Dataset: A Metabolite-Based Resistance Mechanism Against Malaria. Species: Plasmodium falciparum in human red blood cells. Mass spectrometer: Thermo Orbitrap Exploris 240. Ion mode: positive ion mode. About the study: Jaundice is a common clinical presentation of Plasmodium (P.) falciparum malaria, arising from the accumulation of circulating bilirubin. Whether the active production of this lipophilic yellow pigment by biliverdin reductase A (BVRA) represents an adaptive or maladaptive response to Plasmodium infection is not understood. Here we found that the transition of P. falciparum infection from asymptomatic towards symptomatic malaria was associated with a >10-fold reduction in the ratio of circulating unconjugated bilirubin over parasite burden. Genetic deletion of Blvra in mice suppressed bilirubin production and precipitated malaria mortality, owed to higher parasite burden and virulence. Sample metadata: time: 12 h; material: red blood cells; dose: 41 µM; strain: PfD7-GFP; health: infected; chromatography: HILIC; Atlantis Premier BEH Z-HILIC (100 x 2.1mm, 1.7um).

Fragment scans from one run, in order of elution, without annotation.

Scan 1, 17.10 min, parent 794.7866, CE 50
84.0807:68 110.0714:100 167.0372:48 259.1514:52

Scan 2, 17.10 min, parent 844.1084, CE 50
441.1923:77 553.3140:71 600.3201:55 654.3626:100 749.4276:77 767.4495:87 772.4265:85 836.7572:56

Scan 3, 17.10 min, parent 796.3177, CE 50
511.2099:53 519.2701:65 538.2296:74 654.3576:87 767.4474:100

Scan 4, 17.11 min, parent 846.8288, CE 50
654.3550:100 767.4463:98

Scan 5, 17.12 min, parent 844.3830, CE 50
445.2141:47 481.2396:45 654.3502:57 745.6714:48 767.4505:100 820.4962:65

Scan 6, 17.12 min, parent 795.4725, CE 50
84.0806:41 110.0714:100 129.1014:40 220.9270:33 275.8064:35 355.1985:37 480.3075:39 533.2153:37

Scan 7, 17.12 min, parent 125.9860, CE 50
64.4972:61 83.4309:62 84.9600:91 97.2081:52 108.0446:100 120.7382:66

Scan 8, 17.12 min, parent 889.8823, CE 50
405.2206:33 467.1868:30 497.2210:33 654.3601:100 655.3567:47 749.4482:43 767.4385:49 813.4198:39 831.4744:34 866.5008:50 879.8355:34

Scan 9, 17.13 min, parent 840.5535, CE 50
444.1216:27 467.1912:43 476.2623:29 524.2524:36 538.2264:37 637.3335:44 654.3572:62 661.3337:28 749.4427:34 767.4454:100 795.4094:28 838.0573:43 838.7493:46

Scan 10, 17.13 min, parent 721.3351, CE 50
507.3163:100

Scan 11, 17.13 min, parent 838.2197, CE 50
110.0715:100 110.1051:35 120.0807:42 129.1027:67

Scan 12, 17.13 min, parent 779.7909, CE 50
550.3821:100

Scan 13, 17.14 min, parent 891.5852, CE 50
428.2501:42 449.2621:31 451.2651:28 471.2611:30 485.2691:30 509.0274:34 514.2837:31 538.2216:36 553.3122:36 639.3591:35 654.3587:100 655.3607:68 726.3878:36 767.4406:97 768.4514:52 811.4339:43 813.4147:42

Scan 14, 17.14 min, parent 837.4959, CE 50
110.0711:100 120.0812:31 345.3256:20 551.0172:20 731.5332:23

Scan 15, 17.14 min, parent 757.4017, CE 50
400.1631:22 449.2525:31 467.1902:46 479.2730:25 496.2560:21 538.2243:40 553.3124:57 607.3629:27 638.9911:24 644.3542:23 654.3618:100 655.3664:28 656.3674:37 709.3519:30 726.4200:26 737.3878:27

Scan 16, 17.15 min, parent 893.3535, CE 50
417.2118:55 467.1878:50 553.3087:67 593.3317:46 637.3419:73 654.3580:100 655.3768:54 767.4401:94 840.4474:69 866.5180:58

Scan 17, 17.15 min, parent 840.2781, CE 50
405.4539:95 777.2015:100

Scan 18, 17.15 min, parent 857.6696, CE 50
577.8387:65 790.4702:100

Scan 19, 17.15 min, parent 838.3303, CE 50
110.0715:100 120.0807:59 122.5098:29 253.7772:31

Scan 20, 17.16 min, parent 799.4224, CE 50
400.1628:44 431.9224:44 439.4011:57 467.1843:47 595.3140:46 654.3690:100 728.8979:51 749.4446:58 759.6852:57 767.4462:72 773.4275:69

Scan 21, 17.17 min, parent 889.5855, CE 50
407.8691:97 446.7077:84 450.8711:97 451.0389:81 492.7073:86 525.5750:90 550.7985:81 601.2830:91 617.1197:93 641.7795:98 653.6000:78 690.4814:93 693.3984:98 704.5223:97 835.3198:100 846.9955:89

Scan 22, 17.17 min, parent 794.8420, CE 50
110.0708:96 127.6907:91 175.9768:79 252.5567:100 296.6056:89

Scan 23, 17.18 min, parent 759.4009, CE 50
640.6007:68 654.3683:100

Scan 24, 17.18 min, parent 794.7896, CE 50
110.0716:100 121.8741:62 130.1694:63 288.2234:64 693.1981:60

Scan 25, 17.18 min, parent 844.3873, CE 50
425.2357:52 553.3068:68 654.3602:100 728.3831:62 767.4376:88 768.4379:53 806.4283:52 837.8848:65

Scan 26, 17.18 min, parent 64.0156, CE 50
40.6481:95 41.0626:72 43.4895:83 43.8712:90 44.3020:93 45.2449:86 45.8773:91 46.2414:88 47.7019:100 48.3556:90 49.1866:94 51.6094:84 53.3205:84 54.5436:84 58.0138:78 58.4875:85 59.9185:82 61.4953:83

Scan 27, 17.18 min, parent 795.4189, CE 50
84.0806:67 110.0713:100 153.0067:47 670.7575:48

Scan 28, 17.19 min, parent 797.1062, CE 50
400.1609:21 407.2014:18 466.2794:23 467.1893:42 484.2917:18 497.2126:19 538.2254:32 553.3129:46 554.2819:27 627.3243:20 654.3552:91 655.3547:31 693.3863:28 749.4366:38 750.4422:20 767.4352:100 768.4476:49 772.4214:28 778.4078:19 790.4175:18 794.4623:22 795.4217:22

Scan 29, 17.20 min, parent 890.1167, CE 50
400.1612:34 425.2165:21 467.1870:33 497.2144:22 524.2468:25 530.2971:24 553.3110:46 582.2806:21 593.3323:26 637.3311:31 654.3580:96 655.3615:37 684.3785:21 693.3819:21 714.3557:26 749.4532:32 767.4362:100 768.4498:42 772.4219:27 795.4098:23 866.4935:37 880.4742:23

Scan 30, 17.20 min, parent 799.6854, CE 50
477.2510:50 553.3103:51 654.3585:100 767.4419:88

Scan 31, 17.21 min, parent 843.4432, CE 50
467.1895:35 522.3055:32 553.3121:45 554.2914:35 621.3515:55 654.3535:89 684.8635:34 767.4473:100 772.4164:38

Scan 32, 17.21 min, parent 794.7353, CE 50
86.0960:65 110.0715:100 183.8242:71 514.4331:63 738.5423:76

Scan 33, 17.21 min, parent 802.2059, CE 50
918.0074:90 1417.8247:100 2047.8966:93

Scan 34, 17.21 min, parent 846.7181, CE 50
475.7023:84 656.3719:92 760.8689:85 842.7206:100

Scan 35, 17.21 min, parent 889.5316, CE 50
980.7777:100 990.2090:99

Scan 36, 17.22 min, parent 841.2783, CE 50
466.2778:19 467.1885:31 497.2127:22 524.2471:21 538.2287:29 553.3120:38 554.2951:27 636.8441:20 637.3344:35 654.3566:100 655.3630:31 656.3696:29 693.3846:19 749.4389:30 750.4356:18 767.4415:97 768.4406:36 772.4259:32 772.9263:23 795.4107:23 813.4177:26 820.4835:31

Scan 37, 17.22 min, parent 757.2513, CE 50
405.2204:36 467.1889:45 497.2191:38 521.2844:39 527.8049:37 538.2230:49 554.2789:33 637.3269:37 654.3640:100 656.3633:38 684.3635:35 749.4413:44 755.2926:43

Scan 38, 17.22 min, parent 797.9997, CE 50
654.3673:57 759.8970:54 767.4531:100

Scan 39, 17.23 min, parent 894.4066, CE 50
441.1999:52 453.2181:45 546.2507:61 612.3939:54 767.4479:100 772.4145:72 813.4296:64 820.4678:67

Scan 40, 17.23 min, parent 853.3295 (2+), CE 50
209.1028:95 235.1181:100 330.4708:86 1649.9404:98

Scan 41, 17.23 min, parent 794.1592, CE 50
84.0804:55 95.8142:61 110.0716:100 364.9905:52

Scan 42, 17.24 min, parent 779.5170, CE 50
402.1895:56 413.5173:52 458.9683:54 520.2573:81 531.0126:70 638.2679:64 678.5175:58 711.0462:62 714.9299:67 725.9363:100 732.3774:65 740.3583:70 744.0286:65 750.7275:60

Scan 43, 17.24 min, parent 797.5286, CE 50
400.1606:25 466.2806:23 467.1900:44 476.2583:26 536.2875:25 538.2288:31 553.3095:55 554.2968:22 637.3263:43 654.3582:100 655.3580:44 656.3769:23 693.3801:26 706.3915:23 726.3914:23 749.4407:32 767.4367:90 768.4487:39 772.4193:32 772.9242:29 773.9433:27 795.4380:27

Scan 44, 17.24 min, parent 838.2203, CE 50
110.0713:100 120.0801:51 160.0825:39 226.1568:40 238.8420:43 436.8044:45 499.5374:40 623.9011:42

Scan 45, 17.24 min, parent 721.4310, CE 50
423.4235:100

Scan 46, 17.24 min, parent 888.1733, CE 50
110.0711:100 120.0812:31 129.1026:38 130.0912:16 141.9362:15 274.0228:15 577.2538:17

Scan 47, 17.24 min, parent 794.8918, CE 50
110.0710:100 198.8703:66 376.7059:53 722.3513:58

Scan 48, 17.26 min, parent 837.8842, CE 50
110.0715:100 120.0815:32 221.2503:29 308.0446:29

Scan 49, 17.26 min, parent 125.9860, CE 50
40.9418:65 84.9595:100 96.8916:72

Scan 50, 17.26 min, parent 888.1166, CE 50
110.0709:100 120.0813:38 129.1021:37 283.1393:22

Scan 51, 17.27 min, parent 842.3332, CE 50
408.2200:57 654.3561:100 760.1636:66

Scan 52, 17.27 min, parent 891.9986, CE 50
400.1637:43 520.9567:56 553.3148:53 607.3542:50 735.3911:55 767.4460:100 768.4391:62 831.4705:50

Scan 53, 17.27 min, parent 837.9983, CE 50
433.1566:61 470.8697:76 479.4227:77 508.1583:88 533.3567:85 542.5148:71 561.8725:74 569.9397:75 580.3848:82 621.4180:100 624.3364:69 637.5502:94 694.6033:68 710.8368:68 727.5574:94

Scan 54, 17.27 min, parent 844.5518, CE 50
467.1894:86 486.4373:54 635.3435:58 654.3559:81 767.4463:100

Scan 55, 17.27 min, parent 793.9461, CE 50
90.7333:36 110.0712:100 252.6181:40 260.0307:38

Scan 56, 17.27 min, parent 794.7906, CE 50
95.0242:79 96.9841:81 110.0712:100 184.0655:82 261.7903:79 270.0912:78 414.7425:80 556.7601:76 691.6004:88

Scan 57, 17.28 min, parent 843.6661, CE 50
467.1835:40 581.3074:32 637.3315:36 654.3602:100 655.3717:39 696.3668:29 767.4488:74 772.4246:32 792.4654:33

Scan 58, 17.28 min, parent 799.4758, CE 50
481.3569:50 538.2206:53 550.6426:55 654.3553:100 655.3599:69 767.4430:82

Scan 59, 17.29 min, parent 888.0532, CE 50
110.0709:100 120.0808:26 129.1026:24 519.8807:21

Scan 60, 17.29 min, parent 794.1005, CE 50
110.0715:100 228.4314:68 358.5880:53 558.5931:44
